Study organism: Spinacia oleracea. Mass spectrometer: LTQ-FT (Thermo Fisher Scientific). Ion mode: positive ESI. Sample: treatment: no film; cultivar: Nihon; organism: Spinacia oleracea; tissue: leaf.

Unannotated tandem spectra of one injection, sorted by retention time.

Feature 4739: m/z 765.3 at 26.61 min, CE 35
++++ (50-100%) | 576.1, 608.2, 733.3
+++ (20-50%) | 550.1, 715.2
++ (5-20%) | 401.1, 532.1, 673.2, 689.1, 697.1, 705.1, 729.1, 732.6, 747.2

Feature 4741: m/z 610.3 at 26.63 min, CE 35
++++ (50-100%) | 397.2, 448.2
+++ (20-50%) | 398.2, 577.2
++ (5-20%) | 195.2, 236.2, 361.1, 362.1, 365.2, 368.1, 436.1, 449.3, 578.2
+ (0-5%) | 366.2

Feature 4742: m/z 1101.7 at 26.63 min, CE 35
++++ (50-100%) | 665.3
+++ (20-50%) | 647.2, 1083.4
++ (5-20%) | 339.1, 485.2, 486.2, 504.1, 607.3, 891.6, 1043.4
+ (0-5%) | 391.3, 514.3, 892.4, 988.3

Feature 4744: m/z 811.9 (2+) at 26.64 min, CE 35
++++ (50-100%) | 680.2, 736.8, 737.5
+++ (20-50%) | 666.5, 681.0, 1165.5
++ (5-20%) | 722.8, 723.4, 728.1, 788.9, 793.6, 1164.5, 1166.4, 1222.5

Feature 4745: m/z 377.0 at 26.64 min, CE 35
++++ (50-100%) | 309.0
+++ (20-50%) | 308.0

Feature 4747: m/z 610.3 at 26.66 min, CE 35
++++ (50-100%) | 397.2, 448.2
+++ (20-50%) | 398.2, 449.3, 577.2
++ (5-20%) | 195.1, 236.1, 361.1, 362.1, 365.2, 366.3, 368.2, 436.1, 578.3

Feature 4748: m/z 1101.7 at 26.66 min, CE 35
++++ (50-100%) | 665.2
+++ (20-50%) | 647.2, 1083.5
++ (5-20%) | 339.2, 485.3, 486.1, 607.2, 891.3, 892.2, 1043.3
+ (0-5%) | 504.1, 745.3, 970.4, 988.2

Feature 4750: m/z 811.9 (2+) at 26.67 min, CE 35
++++ (50-100%) | 680.2, 736.7, 737.4
+++ (20-50%) | 666.2, 680.9, 788.5, 1165.5
++ (5-20%) | 722.8, 723.6, 793.7, 1066.4, 1164.4, 1166.5, 1222.4

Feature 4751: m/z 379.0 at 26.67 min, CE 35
++++ (50-100%) | 310.0, 310.9

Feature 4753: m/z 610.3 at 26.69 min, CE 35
++++ (50-100%) | 397.2, 448.1
+++ (20-50%) | 398.2, 449.2, 577.2
++ (5-20%) | 195.1, 236.2, 361.1, 362.2, 365.2, 368.2, 436.1, 578.2
+ (0-5%) | 366.2

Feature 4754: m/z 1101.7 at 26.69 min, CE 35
++++ (50-100%) | 665.3
+++ (20-50%) | 485.2, 647.3, 1083.5
++ (5-20%) | 339.2, 486.2, 504.2, 607.2, 891.2, 988.4, 1043.3
+ (0-5%) | 391.3, 892.2, 970.5

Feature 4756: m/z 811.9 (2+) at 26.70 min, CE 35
++++ (50-100%) | 680.2, 681.0, 736.7, 737.5
+++ (20-50%) | 666.4, 723.0, 1165.5, 1166.5
++ (5-20%) | 788.3, 789.0, 794.0, 1066.5, 1164.4, 1222.4

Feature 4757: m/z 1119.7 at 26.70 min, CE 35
++++ (50-100%) | 1100.2
+++ (20-50%) | 394.5
++ (5-20%) | 511.3, 599.5, 925.5

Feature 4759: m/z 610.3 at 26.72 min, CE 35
++++ (50-100%) | 397.2, 448.2
+++ (20-50%) | 398.2, 449.2
++ (5-20%) | 195.2, 236.2, 361.2, 362.1, 365.2, 368.2, 436.1, 577.2, 578.3
+ (0-5%) | 366.3

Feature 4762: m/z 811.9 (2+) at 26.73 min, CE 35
++++ (50-100%) | 737.0
+++ (20-50%) | 680.1, 680.9
++ (5-20%) | 666.2, 667.0, 722.7, 723.5, 737.9, 788.5, 793.9, 1164.3, 1165.4, 1166.5, 1222.4

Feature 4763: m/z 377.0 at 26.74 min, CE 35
++++ (50-100%) | 309.0
+++ (20-50%) | 308.0

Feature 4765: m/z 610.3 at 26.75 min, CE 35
++++ (50-100%) | 397.2, 448.2
+++ (20-50%) | 398.3, 449.2, 577.2
++ (5-20%) | 195.1, 236.1, 362.2, 365.3, 368.3, 436.2, 578.2
+ (0-5%) | 361.1, 366.3

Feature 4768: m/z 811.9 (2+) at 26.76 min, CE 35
++++ (50-100%) | 680.2, 736.7
+++ (20-50%) | 666.2, 680.9, 737.4, 1165.4
++ (5-20%) | 666.9, 723.1, 788.3, 789.0, 794.0, 1066.4, 1164.4, 1222.5

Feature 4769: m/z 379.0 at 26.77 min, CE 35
++++ (50-100%) | 310.0, 311.0

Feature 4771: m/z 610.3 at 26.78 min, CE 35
++++ (50-100%) | 397.2, 448.1
+++ (20-50%) | 398.3, 449.1, 577.2
++ (5-20%) | 195.2, 236.2, 365.2, 368.1, 436.1, 578.3
+ (0-5%) | 174.1, 362.2, 366.1

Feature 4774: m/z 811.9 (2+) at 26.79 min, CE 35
++++ (50-100%) | 680.1, 680.9, 736.7, 737.4
+++ (20-50%) | 666.2, 722.8, 788.6, 1165.5
++ (5-20%) | 667.0, 723.6, 793.6, 1164.5, 1166.4, 1222.5

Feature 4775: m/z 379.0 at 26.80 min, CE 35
++++ (50-100%) | 309.9, 310.9

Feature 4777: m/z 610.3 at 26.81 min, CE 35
++++ (50-100%) | 397.2, 448.2
+++ (20-50%) | 398.2, 449.2, 577.2
++ (5-20%) | 195.1, 236.2, 365.2, 366.2, 368.1, 436.1, 578.3
+ (0-5%) | 174.1, 592.2

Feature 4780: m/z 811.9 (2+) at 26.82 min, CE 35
++++ (50-100%) | 736.9
+++ (20-50%) | 680.5
++ (5-20%) | 666.2, 666.9, 679.9, 723.1, 737.9, 788.2, 788.8, 793.6, 1066.4, 1164.4, 1165.5, 1166.5

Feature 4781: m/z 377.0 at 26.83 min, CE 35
++++ (50-100%) | 309.0
+++ (20-50%) | 308.0

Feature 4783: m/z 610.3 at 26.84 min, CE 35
++++ (50-100%) | 397.2, 448.2
+++ (20-50%) | 398.2, 449.2, 577.2
++ (5-20%) | 195.1, 236.1, 365.2, 368.2, 436.1, 578.2
+ (0-5%) | 224.2, 366.3, 434.2

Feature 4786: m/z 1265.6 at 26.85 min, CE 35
++++ (50-100%) | 680.9, 1145.3
+++ (20-50%) | 633.4, 703.3

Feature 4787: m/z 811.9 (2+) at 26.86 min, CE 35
++++ (50-100%) | 680.9, 736.7, 737.4
+++ (20-50%) | 680.1, 723.2, 788.8, 1165.4
++ (5-20%) | 666.2, 667.0, 1066.5, 1164.4, 1166.4, 1222.5, 1223.5

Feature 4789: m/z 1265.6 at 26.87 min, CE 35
++++ (50-100%) | 1156.6

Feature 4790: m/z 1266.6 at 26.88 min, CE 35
++++ (50-100%) | 441.0

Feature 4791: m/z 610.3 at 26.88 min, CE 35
++++ (50-100%) | 397.2, 448.1
+++ (20-50%) | 398.3, 449.2, 577.2
++ (5-20%) | 195.1, 236.2, 365.2, 368.1, 436.1, 578.3
+ (0-5%) | 174.2, 224.1, 366.3

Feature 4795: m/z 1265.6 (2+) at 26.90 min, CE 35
++++ (50-100%) | 937.5, 1946.9

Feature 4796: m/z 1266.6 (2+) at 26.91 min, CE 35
++++ (50-100%) | 918.5, 964.2, 1447.6, 1483.5
+++ (20-50%) | 1248.7

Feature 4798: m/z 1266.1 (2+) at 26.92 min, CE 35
++++ (50-100%) | 1512.3

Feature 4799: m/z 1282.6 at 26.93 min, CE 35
++++ (50-100%) | 1009.8

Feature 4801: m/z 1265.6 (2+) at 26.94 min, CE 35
++++ (50-100%) | 978.4

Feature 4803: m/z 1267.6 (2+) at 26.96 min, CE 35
++++ (50-100%) | 1216.9

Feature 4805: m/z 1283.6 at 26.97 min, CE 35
++++ (50-100%) | 1255.6
+++ (20-50%) | 930.4

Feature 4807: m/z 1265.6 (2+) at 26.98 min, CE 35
++++ (50-100%) | 1912.5

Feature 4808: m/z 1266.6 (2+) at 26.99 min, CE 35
++++ (50-100%) | 869.1, 1183.7
+++ (20-50%) | 1948.3

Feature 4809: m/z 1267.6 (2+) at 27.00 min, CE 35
++++ (50-100%) | 694.3, 945.3, 1997.4

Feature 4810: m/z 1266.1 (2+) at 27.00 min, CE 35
++++ (50-100%) | 521.4

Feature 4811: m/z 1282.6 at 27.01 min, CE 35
++++ (50-100%) | 1211.0

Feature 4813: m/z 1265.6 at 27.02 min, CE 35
++++ (50-100%) | 1070.9

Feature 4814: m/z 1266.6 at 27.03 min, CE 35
++++ (50-100%) | 769.5, 782.6, 990.4

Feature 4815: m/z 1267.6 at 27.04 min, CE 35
++++ (50-100%) | 452.5, 1217.2
+++ (20-50%) | 737.4, 837.2, 1104.9

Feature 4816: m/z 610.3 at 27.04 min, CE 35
++++ (50-100%) | 397.2, 448.2
+++ (20-50%) | 398.2, 449.2, 577.2
++ (5-20%) | 195.2, 236.2, 362.2, 365.2, 366.2, 368.1, 436.1, 578.2
+ (0-5%) | 361.1

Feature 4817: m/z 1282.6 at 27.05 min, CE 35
++++ (50-100%) | 663.3
+++ (20-50%) | 957.6

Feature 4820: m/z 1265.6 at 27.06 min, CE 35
++++ (50-100%) | 814.9, 1103.2, 1226.9
+++ (20-50%) | 1095.4

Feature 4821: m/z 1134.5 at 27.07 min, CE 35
++++ (50-100%) | 1089.5, 1095.1, 1106.4
+++ (20-50%) | 1000.2
++ (5-20%) | 1061.0

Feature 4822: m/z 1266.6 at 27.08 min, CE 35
++++ (50-100%) | 810.3

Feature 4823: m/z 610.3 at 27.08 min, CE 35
++++ (50-100%) | 397.2, 448.2
+++ (20-50%) | 398.2, 449.3, 577.2
++ (5-20%) | 195.2, 236.2, 365.2, 368.2, 436.1, 578.3
+ (0-5%) | 366.2, 380.2, 434.3

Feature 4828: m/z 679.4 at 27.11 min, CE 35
++++ (50-100%) | 647.2
+++ (20-50%) | 482.3, 507.8, 522.0, 524.1, 617.4, 661.2
++ (5-20%) | 271.0, 343.9, 389.2, 484.1, 611.2, 629.2, 643.1

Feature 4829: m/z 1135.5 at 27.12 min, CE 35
++++ (50-100%) | 600.6, 1113.4
+++ (20-50%) | 1116.7
++ (5-20%) | 778.8

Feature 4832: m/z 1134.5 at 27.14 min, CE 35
++++ (50-100%) | 1109.5
++ (5-20%) | 466.1, 500.1, 750.3

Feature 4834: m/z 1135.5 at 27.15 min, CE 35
++++ (50-100%) | 562.5, 950.6, 964.9

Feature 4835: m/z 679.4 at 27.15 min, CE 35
++++ (50-100%) | 647.1
+++ (20-50%) | 638.6, 661.1
++ (5-20%) | 321.2, 325.3, 457.2, 482.1, 490.4, 494.1, 508.4, 522.4, 603.3, 629.3, 635.2

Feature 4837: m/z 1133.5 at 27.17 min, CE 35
++++ (50-100%) | 971.2, 1101.1

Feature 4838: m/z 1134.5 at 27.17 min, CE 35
++++ (50-100%) | 465.4, 478.4

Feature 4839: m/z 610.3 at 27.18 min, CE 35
++++ (50-100%) | 397.2, 448.2
+++ (20-50%) | 398.2, 449.3, 577.1
++ (5-20%) | 195.1, 236.2, 365.2, 368.2, 436.2, 578.2
+ (0-5%) | 366.2, 434.1, 591.2

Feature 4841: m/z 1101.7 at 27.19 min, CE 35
++++ (50-100%) | 665.2
+++ (20-50%) | 485.2, 647.2, 1083.6
++ (5-20%) | 339.2, 486.2, 607.2, 891.4, 1043.4
+ (0-5%) | 391.2, 504.2, 892.3, 970.3, 1073.5

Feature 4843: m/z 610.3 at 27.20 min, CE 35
++++ (50-100%) | 397.2, 448.2
+++ (20-50%) | 398.3, 449.2, 577.2
++ (5-20%) | 195.1, 236.2, 365.2, 368.2, 436.1, 578.2
+ (0-5%) | 366.2, 434.1, 592.2

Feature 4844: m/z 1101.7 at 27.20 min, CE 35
++++ (50-100%) | 665.2
+++ (20-50%) | 647.3, 1083.6
++ (5-20%) | 339.2, 485.2, 486.2, 607.3, 892.4, 988.3, 1043.3
+ (0-5%) | 357.3, 535.9, 891.3, 970.3

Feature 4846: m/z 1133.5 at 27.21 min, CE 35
++++ (50-100%) | 901.4
+++ (20-50%) | 702.4

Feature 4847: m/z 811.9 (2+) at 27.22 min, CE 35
++++ (50-100%) | 680.2, 681.0, 736.9, 737.5
+++ (20-50%) | 666.5, 736.3, 788.6, 1165.4
++ (5-20%) | 722.7, 723.5, 1164.4, 1166.5, 1222.5, 1223.4

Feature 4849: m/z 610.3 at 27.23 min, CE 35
++++ (50-100%) | 397.2, 448.2
+++ (20-50%) | 398.3, 449.2, 577.2
++ (5-20%) | 195.2, 236.2, 365.2, 366.2, 368.2, 436.2, 578.3
+ (0-5%) | 174.2, 224.2

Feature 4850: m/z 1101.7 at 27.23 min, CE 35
++++ (50-100%) | 665.3
+++ (20-50%) | 485.2, 647.2, 1083.5
++ (5-20%) | 486.3, 504.2, 607.2, 891.4, 892.4, 970.4, 1043.3
+ (0-5%) | 339.2, 536.1, 745.2

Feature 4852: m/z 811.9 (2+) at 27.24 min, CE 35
++++ (50-100%) | 680.2, 736.7, 737.5
+++ (20-50%) | 666.2, 681.0, 788.6, 1165.4
++ (5-20%) | 722.8, 723.5, 793.6, 1066.4, 1164.4, 1166.4, 1222.5

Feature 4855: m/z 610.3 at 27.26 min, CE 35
++++ (50-100%) | 397.2, 448.2
+++ (20-50%) | 398.2, 449.2, 577.2
++ (5-20%) | 195.1, 236.1, 365.3, 366.3, 368.2, 436.2, 578.2
+ (0-5%) | 174.2, 592.2

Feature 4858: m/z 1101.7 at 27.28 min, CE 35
++++ (50-100%) | 665.3
+++ (20-50%) | 647.2, 1083.5
++ (5-20%) | 485.3, 486.3, 607.2, 1043.3
+ (0-5%) | 339.1, 504.2, 619.3, 892.4, 970.4, 988.5, 1073.4

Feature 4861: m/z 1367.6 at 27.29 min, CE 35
++++ (50-100%) | 1335.3

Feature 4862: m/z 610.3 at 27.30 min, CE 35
++++ (50-100%) | 397.2, 448.2
+++ (20-50%) | 398.3, 449.2, 577.2
++ (5-20%) | 195.1, 236.1, 365.2, 368.2, 436.1, 578.3
+ (0-5%) | 174.1, 366.2, 592.3

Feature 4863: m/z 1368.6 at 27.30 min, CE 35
++++ (50-100%) | 794.4
+++ (20-50%) | 749.3

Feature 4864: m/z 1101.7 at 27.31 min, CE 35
++++ (50-100%) | 665.3
+++ (20-50%) | 647.3, 1083.6
++ (5-20%) | 339.2, 485.2, 486.3, 504.3, 607.3, 892.3, 970.3, 1043.3
+ (0-5%) | 391.1, 598.2, 891.3

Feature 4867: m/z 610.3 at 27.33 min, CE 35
++++ (50-100%) | 397.2, 448.2
+++ (20-50%) | 398.2, 449.1, 577.2
++ (5-20%) | 195.1, 236.2, 365.2, 366.2, 368.1, 436.1, 578.2
+ (0-5%) | 196.2, 437.2

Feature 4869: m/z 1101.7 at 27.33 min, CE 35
++++ (50-100%) | 665.2
+++ (20-50%) | 647.4, 1083.5
++ (5-20%) | 485.2, 486.2, 607.3, 892.3, 1043.3
+ (0-5%) | 339.1, 391.1, 503.9, 514.4, 873.4, 970.1

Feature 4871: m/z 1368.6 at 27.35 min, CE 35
++++ (50-100%) | 811.3
++ (5-20%) | 450.1

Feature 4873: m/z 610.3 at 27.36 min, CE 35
++++ (50-100%) | 397.2, 448.2
+++ (20-50%) | 398.2, 449.2, 577.2
++ (5-20%) | 195.1, 236.2, 365.3, 366.3, 368.1, 436.1, 578.2
+ (0-5%) | 174.2, 434.2

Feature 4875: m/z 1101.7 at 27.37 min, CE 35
++++ (50-100%) | 665.2
+++ (20-50%) | 647.2, 1083.5
++ (5-20%) | 339.2, 485.2, 486.2, 504.3, 607.2, 891.5, 1043.3
+ (0-5%) | 536.1, 598.1, 892.5, 988.2

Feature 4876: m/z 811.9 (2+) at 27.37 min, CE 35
++++ (50-100%) | 737.0
+++ (20-50%) | 680.2, 680.9
++ (5-20%) | 666.2, 666.8, 722.7, 723.4, 737.9, 788.6, 793.7, 1164.5, 1165.5, 1166.4, 1222.5

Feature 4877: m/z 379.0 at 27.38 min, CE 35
++++ (50-100%) | 309.9, 310.9

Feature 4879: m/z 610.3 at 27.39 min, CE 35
++++ (50-100%) | 397.2, 448.2
+++ (20-50%) | 398.2, 449.2, 577.2
++ (5-20%) | 195.2, 236.1, 365.2, 366.3, 368.2, 436.1, 578.2
+ (0-5%) | 174.3, 592.2

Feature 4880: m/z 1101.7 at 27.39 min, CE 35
++++ (50-100%) | 665.2
+++ (20-50%) | 647.3, 1083.5
++ (5-20%) | 485.2, 486.0, 607.2, 891.3, 892.4, 1043.4
+ (0-5%) | 339.2, 504.2, 632.2, 859.2, 970.4

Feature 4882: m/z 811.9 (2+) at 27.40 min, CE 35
++++ (50-100%) | 680.2, 736.7, 737.4
+++ (20-50%) | 666.2, 680.9, 723.0, 788.5, 1165.4
++ (5-20%) | 667.0, 793.5, 1164.5, 1166.5, 1222.5, 1223.5

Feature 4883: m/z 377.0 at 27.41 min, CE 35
++++ (50-100%) | 309.0
+++ (20-50%) | 307.9

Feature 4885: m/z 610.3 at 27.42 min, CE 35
++++ (50-100%) | 397.2, 448.2
+++ (20-50%) | 398.2, 449.1, 577.2
++ (5-20%) | 195.1, 236.1, 365.2, 368.2, 436.0, 578.3
+ (0-5%) | 174.2, 366.2, 592.2

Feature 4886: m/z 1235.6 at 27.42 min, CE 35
++++ (50-100%) | 513.2

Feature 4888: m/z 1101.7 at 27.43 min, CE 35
++++ (50-100%) | 665.3
+++ (20-50%) | 485.2, 647.2, 1083.4
++ (5-20%) | 486.2, 607.3, 632.4, 891.4, 988.4, 1043.4
+ (0-5%) | 339.1, 372.1, 504.1, 598.2

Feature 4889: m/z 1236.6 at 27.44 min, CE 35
++++ (50-100%) | 1133.3
+++ (20-50%) | 1042.9, 1147.5, 1191.9
++ (5-20%) | 1208.6

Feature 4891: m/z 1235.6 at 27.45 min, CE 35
++++ (50-100%) | 822.7, 1175.4

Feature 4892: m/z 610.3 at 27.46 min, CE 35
++++ (50-100%) | 397.2, 448.1
+++ (20-50%) | 398.2, 449.2, 577.2
++ (5-20%) | 195.1, 236.1, 365.2, 366.2, 368.1, 436.0, 578.3
+ (0-5%) | 174.2, 592.2
